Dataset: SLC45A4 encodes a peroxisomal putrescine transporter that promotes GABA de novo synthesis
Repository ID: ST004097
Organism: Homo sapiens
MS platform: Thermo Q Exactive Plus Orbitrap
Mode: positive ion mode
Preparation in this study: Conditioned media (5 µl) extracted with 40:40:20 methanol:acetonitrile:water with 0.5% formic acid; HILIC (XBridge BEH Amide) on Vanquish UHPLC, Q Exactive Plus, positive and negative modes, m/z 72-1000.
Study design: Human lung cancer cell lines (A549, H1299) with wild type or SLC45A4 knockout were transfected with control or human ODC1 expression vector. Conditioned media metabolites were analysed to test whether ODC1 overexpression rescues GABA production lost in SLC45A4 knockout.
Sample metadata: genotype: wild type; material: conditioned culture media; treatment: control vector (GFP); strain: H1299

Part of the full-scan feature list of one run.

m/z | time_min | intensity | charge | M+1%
87.092 | 0.04 | 1.5e5 | - | -
73.077 | 0.10 | 6.1e4 | - | -
153.139 | 0.63 | 7.7e4 | - | -
167.155 | 0.68 | 8.5e4 | - | -
101.108 | 0.70 | 4.7e4 | - | -
182.191 | 0.72 | 7.4e4 | - | -
579.909 | 0.84 | 7.6e4 | - | -
552.911 | 0.87 | 3.0e5 | - | -
614.939 | 0.87 | 1.4e5 | - | -
556.910 | 0.89 | 7.3e4 | - | -
576.911 | 0.91 | 7.6e4 | - | -
572.935 | 0.93 | 2.2e5 | 1 | 27
578.906 | 0.95 | 3.7e5 | - | -
569.937 | 0.95 | 2.1e5 | - | -
538.881 | 0.95 | 9.2e4 | - | -
535.884 | 0.95 | 8.9e4 | - | -
588.959 | 0.95 | 5.0e4 | - | -
280.954 | 0.96 | 4.8e4 | - | -
597.913 | 0.97 | 1.5e5 | - | -
214.988 | 0.97 | 7.0e4 | - | -
553.914 | 0.97 | 5.6e4 | - | -
275.110 | 0.99 | 6.1e4 | - | -
576.911 | 1.04 | 3.8e5 | 1 | 17
595.935 | 1.04 | 3.2e5 | 1 | 21
619.883 | 1.04 | 2.1e5 | - | -
214.988 | 1.04 | 2.1e5 | - | -
550.916 | 1.04 | 1.1e5 | - | -
540.891 | 1.04 | 1.0e5 | - | -
256.014 | 1.04 | 9.6e4 | - | -
478.860 | 1.04 | 7.8e4 | - | -
595.914 | 1.04 | 6.9e4 | - | -
512.896 | 1.04 | 6.8e4 | - | -
588.959 | 1.05 | 2.2e5 | - | -
612.941 | 1.05 | 1.0e5 | - | -
567.942 | 1.05 | 7.1e4 | - | -
573.912 | 1.05 | 6.9e4 | - | -
172.058 | 1.05 | 5.7e4 | - | -
593.938 | 1.05 | 5.7e4 | - | -
496.305 | 1.06 | 4.8e4 | - | -
801.553 | 1.13 | 5.8e4 | - | -
630.495 | 1.13 | 8.9e4 | - | -
393.339 | 1.14 | 2.0e5 | - | -
508.319 | 1.15 | 2.4e5 | 1 | 30
644.511 | 1.15 | 1.2e5 | - | -
554.176 | 1.15 | 6.4e4 | - | -
490.345 | 1.16 | 1.5e5 | - | -
281.214 | 1.16 | 1.3e5 | - | -
574.468 | 1.16 | 1.2e5 | - | -
439.321 | 1.16 | 1.0e5 | - | -
391.107 | 1.16 | 8.9e4 | - | -
531.372 | 1.16 | 8.5e4 | - | -
546.437 | 1.16 | 8.4e4 | - | -
423.311 | 1.16 | 5.7e4 | - | -
480.158 | 1.16 | 5.7e4 | - | -
413.267 | 1.16 | 5.3e4 | - | -
428.301 | 1.16 | 5.3e4 | - | -
391.285 | 1.16 | 3.5e5 | 1 | 29
282.222 | 1.16 | 1.3e5 | - | -
394.346 | 1.16 | 1.3e5 | - | -
384.348 | 1.16 | 8.4e4 | - | -
788.537 | 1.16 | 8.3e4 | 2 | 105
209.178 | 1.16 | 8.0e4 | - | -
95.086 | 1.16 | 7.8e4 | - | -
200.165 | 1.16 | 7.1e4 | - | -
543.343 | 1.16 | 6.6e4 | - | -
408.309 | 1.17 | 3.6e5 | 1 | 27
492.324 | 1.17 | 3.2e5 | 1 | 29
491.293 | 1.17 | 1.7e5 | - | -
354.337 | 1.17 | 1.5e5 | - | -
198.186 | 1.17 | 1.5e5 | - | -
412.390 | 1.17 | 1.2e5 | - | -
414.183 | 1.17 | 1.2e5 | - | -
473.318 | 1.17 | 1.1e5 | - | -
445.375 | 1.17 | 9.4e4 | - | -
431.385 | 1.17 | 9.0e4 | - | -
416.349 | 1.17 | 5.0e4 | - | -
209.154 | 1.17 | 3.0e5 | - | -
352.321 | 1.17 | 1.7e5 | - | -
708.514 | 1.17 | 1.2e5 | 1 | 58
173.133 | 1.17 | 1.2e5 | - | -
191.143 | 1.17 | 1.1e5 | - | -
502.317 | 1.17 | 1.0e5 | - | -
341.317 | 1.17 | 9.1e4 | - | -
163.148 | 1.17 | 8.0e4 | - | -
227.164 | 1.17 | 7.2e4 | - | -
254.212 | 1.17 | 5.7e4 | - | -
211.169 | 1.17 | 5.6e4 | - | -
745.012 | 1.17 | 5.5e4 | - | -
545.351 | 1.18 | 1.7e5 | 1 | 35
357.283 | 1.18 | 1.7e5 | - | -
338.342 | 1.18 | 1.6e5 | 1 | 28
422.348 | 1.18 | 1.0e5 | - | -
766.525 | 1.18 | 8.1e4 | - | -
227.212 | 1.18 | 7.1e4 | - | -
475.297 | 1.18 | 6.3e4 | - | -
378.322 | 1.18 | 9.8e4 | - | -
227.201 | 1.18 | 8.4e4 | - | -
802.554 | 1.18 | 7.5e4 | - | -
284.295 | 1.18 | 6.5e4 | - | -
410.374 | 1.18 | 5.4e4 | - | -
603.404 | 1.18 | 4.8e4 | - | -
832.562 | 1.19 | 6.8e4 | 2 | 121
336.326 | 1.19 | 5.9e4 | - | -
350.290 | 1.19 | 2.3e5 | 1 | 22
405.262 | 1.19 | 1.5e5 | - | -
768.539 | 1.19 | 1.4e5 | 1 | 54
361.234 | 1.19 | 1.3e5 | - | -
383.279 | 1.19 | 1.0e5 | - | -
350.327 | 1.19 | 1.0e5 | - | -
810.551 | 1.19 | 1.0e5 | - | -
355.246 | 1.19 | 8.5e4 | - | -
394.353 | 1.19 | 8.1e4 | - | -
466.374 | 1.19 | 7.6e4 | - | -
380.338 | 1.19 | 7.1e4 | - | -
336.311 | 1.19 | 6.8e4 | - | -
397.306 | 1.19 | 6.7e4 | - | -
824.566 | 1.19 | 6.2e4 | - | -
369.224 | 1.19 | 5.6e4 | - | -
437.194 | 1.20 | 3.3e5 | 1 | 24
394.316 | 1.20 | 2.8e5 | - | -
474.269 | 1.20 | 2.7e5 | - | -
449.350 | 1.20 | 1.3e5 | - | -
438.379 | 1.20 | 1.3e5 | - | -
570.422 | 1.20 | 1.2e5 | - | -
449.288 | 1.20 | 1.2e5 | - | -
685.436 | 1.20 | 9.9e4 | - | -
590.427 | 1.20 | 9.0e4 | - | -
452.322 | 1.20 | 7.8e4 | - | -
526.432 | 1.20 | 7.7e4 | - | -
634.453 | 1.20 | 7.5e4 | - | -
487.298 | 1.20 | 7.3e4 | - | -
767.026 | 1.20 | 7.3e4 | - | -
506.330 | 1.20 | 7.1e4 | - | -
876.589 | 1.20 | 6.9e4 | - | -
654.443 | 1.20 | 6.2e4 | - | -
414.321 | 1.20 | 5.9e4 | - | -
453.168 | 1.20 | 5.5e4 | - | -
458.348 | 1.20 | 8.9e4 | - | -
256.264 | 1.20 | 7.9e4 | - | -
482.406 | 1.21 | 9.8e4 | - | -
774.590 | 1.21 | 8.3e4 | - | -
854.577 | 1.21 | 6.2e4 | - | -
224.186 | 1.21 | 5.7e4 | - | -
438.343 | 1.22 | 2.0e5 | 1 | 26
723.514 | 1.22 | 2.0e5 | - | -
482.369 | 1.22 | 1.6e5 | - | -
614.448 | 1.22 | 1.4e5 | - | -
746.527 | 1.22 | 1.3e5 | - | -
658.475 | 1.22 | 1.3e5 | 1 | 38
446.339 | 1.22 | 1.2e5 | - | -
526.396 | 1.22 | 1.1e5 | 1 | 55
407.302 | 1.22 | 1.1e5 | - | -
742.495 | 1.22 | 1.0e5 | - | -
502.374 | 1.22 | 9.6e4 | - | -
424.364 | 1.22 | 8.3e4 | - | -
546.401 | 1.22 | 7.9e4 | - | -
468.391 | 1.22 | 7.8e4 | - | -
570.457 | 1.22 | 7.7e4 | - | -
427.305 | 1.22 | 6.7e4 | - | -
496.348 | 1.22 | 6.7e4 | - | -
278.132 | 1.22 | 6.6e4 | - | -
475.273 | 1.22 | 5.8e4 | - | -
540.375 | 1.22 | 5.5e4 | - | -
460.270 | 1.22 | 2.1e5 | 1 | 26
830.548 | 1.22 | 8.0e4 | - | -
698.468 | 1.22 | 7.5e4 | - | -
811.052 | 1.22 | 6.5e4 | - | -
510.401 | 1.22 | 6.2e4 | - | -
683.491 | 1.22 | 6.1e4 | - | -
588.959 | 1.23 | 3.0e5 | - | -
593.938 | 1.23 | 9.8e4 | - | -
478.860 | 1.23 | 8.8e4 | - | -
429.302 | 1.23 | 7.1e4 | - | -
452.395 | 1.23 | 5.7e4 | - | -
451.314 | 1.23 | 1.6e5 | 2 | 47
393.338 | 1.23 | 1.5e5 | - | -
773.587 | 1.23 | 1.4e5 | - | -
884.595 | 1.23 | 1.3e5 | 1 | 63
786.522 | 1.23 | 1.2e5 | - | -
550.915 | 1.23 | 1.0e5 | - | -
790.553 | 1.23 | 9.3e4 | - | -
119.086 | 1.23 | 9.3e4 | - | -
468.317 | 1.23 | 8.6e4 | - | -
834.579 | 1.23 | 8.5e4 | - | -
728.606 | 1.23 | 8.2e4 | - | -
493.312 | 1.23 | 8.2e4 | - | -
577.872 | 1.23 | 8.0e4 | - | -
495.340 | 1.23 | 7.6e4 | - | -
252.189 | 1.23 | 6.1e4 | - | -
840.568 | 1.24 | 2.9e5 | 1 | 52
702.500 | 1.24 | 1.4e5 | 1 | 43
368.425 | 1.24 | 8.7e4 | - | -
214.180 | 1.24 | 8.6e4 | - | -
512.344 | 1.24 | 8.3e4 | - | -
490.330 | 1.24 | 6.9e4 | - | -
82.053 | 1.24 | 5.7e4 | - | -
239.089 | 1.24 | 5.7e4 | - | -
358.368 | 1.24 | 1.1e5 | - | -
928.621 | 1.24 | 6.8e4 | - | -
316.321 | 1.25 | 1.4e5 | - | -
250.178 | 1.25 | 1.0e5 | - | -
312.363 | 1.25 | 7.8e4 | - | -
84.056 | 1.25 | 5.4e4 | - | -
170.137 | 1.25 | 5.2e4 | - | -
286.249 | 1.26 | 1.2e5 | - | -
534.358 | 1.26 | 6.7e4 | - | -
363.228 | 1.26 | 5.8e4 | - | -
346.311 | 1.26 | 5.1e4 | - | -
166.098 | 1.26 | 5.1e4 | - | -
399.178 | 1.26 | 5.0e4 | - | -
95.086 | 1.26 | 5.0e4 | - | -
284.331 | 1.27 | 3.5e5 | 1 | 22
406.280 | 1.27 | 2.0e5 | - | -
284.186 | 1.27 | 6.7e4 | - | -
264.144 | 1.27 | 5.3e4 | - | -
131.071 | 1.27 | 5.1e4 | - | -
703.471 | 1.28 | 5.1e4 | - | -
623.417 | 1.28 | 5.5e4 | - | -
168.102 | 1.28 | 4.8e4 | - | -
587.388 | 1.29 | 1.0e5 | - | -
689.958 | 1.29 | 1.0e5 | - | -
667.945 | 1.29 | 7.2e4 | - | -
194.147 | 1.29 | 5.5e4 | - | -
760.585 | 1.29 | 5.4e4 | - | -
725.486 | 1.29 | 5.3e4 | - | -
339.337 | 1.30 | 9.3e4 | - | -
565.376 | 1.30 | 7.9e4 | - | -
675.440 | 1.31 | 3.2e5 | 2 | 68
653.929 | 1.31 | 1.9e5 | - | -
609.401 | 1.31 | 1.9e5 | 2 | 69
274.274 | 1.31 | 1.7e5 | - | -
689.456 | 1.31 | 1.3e5 | - | -
733.483 | 1.31 | 1.0e5 | 2 | 91
667.444 | 1.31 | 8.7e4 | - | -
645.430 | 1.31 | 7.7e4 | - | -
587.890 | 1.31 | 7.4e4 | - | -
799.522 | 1.31 | 6.3e4 | - | -
623.919 | 1.31 | 4.8e4 | - | -
697.454 | 1.32 | 3.2e5 | 2 | 64
719.467 | 1.32 | 2.9e5 | 2 | 84
631.414 | 1.32 | 2.5e5 | 2 | 70
711.469 | 1.32 | 1.0e5 | 2 | 70
755.495 | 1.32 | 9.5e4 | 2 | 77
777.508 | 1.32 | 7.0e4 | 2 | 105
207.159 | 1.32 | 5.6e4 | - | -
653.427 | 1.33 | 2.8e5 | - | -
244.264 | 1.33 | 1.1e5 | - | -
253.045 | 1.33 | 5.0e4 | - | -
258.280 | 1.33 | 4.8e4 | - | -
741.480 | 1.33 | 2.6e5 | 2 | 70
763.493 | 1.33 | 2.1e5 | 2 | 81
304.286 | 1.33 | 7.2e4 | - | -
369.224 | 1.33 | 5.0e4 | - | -
785.506 | 1.34 | 1.8e5 | 1 | 45
807.519 | 1.34 | 1.2e5 | 2 | 94
258.030 | 1.34 | 6.6e4 | - | -
573.912 | 1.34 | 7.7e4 | - | -
540.891 | 1.34 | 7.5e4 | - | -
576.911 | 1.35 | 2.5e5 | - | -
272.259 | 1.35 | 9.4e4 | - | -
230.248 | 1.35 | 9.1e4 | - | -
550.916 | 1.35 | 8.9e4 | - | -
539.883 | 1.35 | 8.8e4 | - | -
829.532 | 1.35 | 8.3e4 | 2 | 91
567.942 | 1.35 | 8.0e4 | - | -
536.886 | 1.35 | 7.2e4 | - | -
496.340 | 1.35 | 3.6e5 | 1 | 30
524.372 | 1.35 | 3.1e5 | 1 | 28
240.028 | 1.35 | 2.4e5 | - | -
522.356 | 1.35 | 2.1e5 | 1 | 27
786.007 | 1.35 | 1.5e5 | 2 | 54
481.317 | 1.35 | 6.9e4 | - | -
437.291 | 1.35 | 6.7e4 | - | -
527.662 | 1.35 | 6.2e4 | - | -
703.575 | 1.35 | 5.7e4 | - | -
760.461 | 1.36 | 9.1e4 | - | -
544.340 | 1.36 | 7.9e4 | - | -
717.439 | 1.36 | 6.8e4 | - | -
782.475 | 1.36 | 6.4e4 | - | -
153.139 | 1.36 | 6.0e4 | - | -
592.392 | 1.36 | 5.8e4 | - | -
415.278 | 1.36 | 5.0e4 | - | -
694.924 | 1.37 | 1.9e5 | - | -
738.449 | 1.37 | 1.4e5 | 2 | 72
513.321 | 1.37 | 6.0e4 | - | -
760.964 | 1.38 | 6.4e4 | - | -
672.409 | 1.38 | 3.0e5 | 2 | 60
716.436 | 1.38 | 1.9e5 | 2 | 69
205.994 | 1.38 | 6.1e4 | - | -
606.370 | 1.39 | 4.1e5 | 2 | 58
628.383 | 1.39 | 3.5e5 | 2 | 63
650.396 | 1.39 | 3.3e5 | 2 | 73
694.422 | 1.39 | 2.6e5 | 1 | 40
223.059 | 1.39 | 1.3e5 | - | -
194.041 | 1.39 | 9.7e4 | - | -
201.997 | 1.39 | 7.7e4 | - | -
176.005 | 1.39 | 5.1e4 | - | -
229.987 | 1.39 | 4.8e4 | - | -
256.024 | 1.39 | 9.8e4 | - | -
208.075 | 1.39 | 7.3e4 | - | -
183.010 | 1.39 | 6.0e4 | - | -
150.190 | 1.39 | 5.8e4 | - | -
141.005 | 1.40 | 6.5e4 | - | -
584.357 | 1.41 | 3.7e5 | 2 | 56
158.013 | 1.41 | 1.3e5 | - | -
202.056 | 1.41 | 6.6e4 | - | -
591.346 | 1.41 | 6.4e4 | - | -
312.166 | 1.41 | 5.5e4 | - | -
395.239 | 1.41 | 5.1e4 | - | -
176.997 | 1.42 | 4.1e5 | - | -
540.331 | 1.42 | 3.3e5 | - | -
185.021 | 1.42 | 2.0e5 | - | -
280.954 | 1.42 | 1.5e5 | - | -
607.373 | 1.42 | 1.0e5 | - | -
154.005 | 1.42 | 9.5e4 | - | -
182.026 | 1.42 | 8.9e4 | - | -
421.260 | 1.42 | 8.0e4 | - | -
241.973 | 1.42 | 7.4e4 | - | -
443.273 | 1.42 | 7.3e4 | - | -
495.315 | 1.42 | 7.1e4 | - | -
323.040 | 1.42 | 7.0e4 | - | -
322.213 | 1.42 | 6.8e4 | - | -
318.264 | 1.42 | 5.3e4 | - | -
328.212 | 1.42 | 5.3e4 | - | -
218.023 | 1.42 | 5.3e4 | - | -
539.883 | 1.42 | 5.0e4 | - | -
124.024 | 1.42 | 1.6e5 | - | -
210.019 | 1.42 | 1.2e5 | - | -
416.250 | 1.42 | 1.1e5 | - | -
229.013 | 1.42 | 7.1e4 | - | -
166.052 | 1.43 | 3.7e5 | - | -
199.039 | 1.43 | 3.0e5 | - | -
314.181 | 1.43 | 2.0e5 | - | -
157.170 | 1.43 | 1.2e5 | - | -
250.995 | 1.43 | 1.0e5 | - | -
297.991 | 1.43 | 9.4e4 | - | -
473.301 | 1.43 | 8.7e4 | - | -
169.170 | 1.43 | 6.6e4 | - | -
389.258 | 1.43 | 6.4e4 | - | -
226.073 | 1.43 | 6.2e4 | - | -
235.018 | 1.43 | 5.0e4 | - | -
386.239 | 1.43 | 4.8e4 | - | -
183.062 | 1.43 | 2.1e5 | - | -
496.304 | 1.43 | 2.0e5 | - | -
328.197 | 1.43 | 1.9e5 | - | -
358.207 | 1.43 | 1.7e5 | - | -
540.833 | 1.43 | 1.6e5 | 2 | 33
474.291 | 1.43 | 1.6e5 | 2 | 48
153.206 | 1.43 | 1.3e5 | - | -
518.820 | 1.43 | 1.2e5 | 2 | 56
139.018 | 1.43 | 1.1e5 | - | -
451.289 | 1.43 | 9.9e4 | - | -
135.177 | 1.43 | 8.7e4 | - | -
100.087 | 1.43 | 8.6e4 | - | -
430.265 | 1.43 | 8.5e4 | - | -
309.218 | 1.43 | 7.0e4 | - | -
270.040 | 1.43 | 6.9e4 | - | -
252.171 | 1.43 | 6.1e4 | - | -
465.286 | 1.43 | 5.9e4 | - | -
254.124 | 1.43 | 5.6e4 | - | -
282.155 | 1.43 | 5.3e4 | - | -
155.118 | 1.43 | 4.7e4 | - | -
129.139 | 1.44 | 3.8e5 | - | -
562.344 | 1.44 | 3.5e5 | 2 | 56
203.223 | 1.44 | 3.2e5 | - | -
112.113 | 1.44 | 2.0e5 | - | -
206.028 | 1.44 | 1.9e5 | - | -
262.982 | 1.44 | 1.9e5 | - | -
270.155 | 1.44 | 1.7e5 | - | -
275.110 | 1.44 | 1.7e5 | - | -
219.110 | 1.44 | 1.4e5 | - | -
180.102 | 1.44 | 9.9e4 | - | -
692.407 | 1.44 | 8.1e4 | - | -
289.126 | 1.44 | 6.4e4 | - | -
736.433 | 1.44 | 6.0e4 | - | -
517.328 | 1.44 | 5.7e4 | - | -
194.118 | 1.44 | 3.6e5 | - | -
372.223 | 1.44 | 1.5e5 | - | -
186.996 | 1.44 | 7.8e4 | - | -
446.260 | 1.44 | 7.3e4 | - | -
472.276 | 1.44 | 6.3e4 | - | -
253.175 | 1.44 | 6.1e4 | - | -
240.152 | 1.44 | 5.8e4 | - | -
323.197 | 1.44 | 5.6e4 | - | -
214.998 | 1.44 | 5.2e4 | - | -
183.102 | 1.44 | 5.1e4 | - | -
432.281 | 1.45 | 2.5e5 | - | -
518.318 | 1.45 | 2.4e5 | 1 | 28
520.334 | 1.45 | 1.6e5 | - | -
564.360 | 1.45 | 1.3e5 | - | -
245.100 | 1.45 | 1.3e5 | - | -
201.026 | 1.45 | 1.2e5 | - | -
247.004 | 1.45 | 9.8e4 | - | -
339.018 | 1.45 | 9.0e4 | - | -
319.137 | 1.45 | 8.4e4 | - | -
335.182 | 1.45 | 8.3e4 | - | -
147.163 | 1.45 | 8.0e4 | - | -
253.128 | 1.45 | 7.8e4 | - | -
234.170 | 1.45 | 7.1e4 | - | -
504.302 | 1.45 | 5.6e4 | - | -
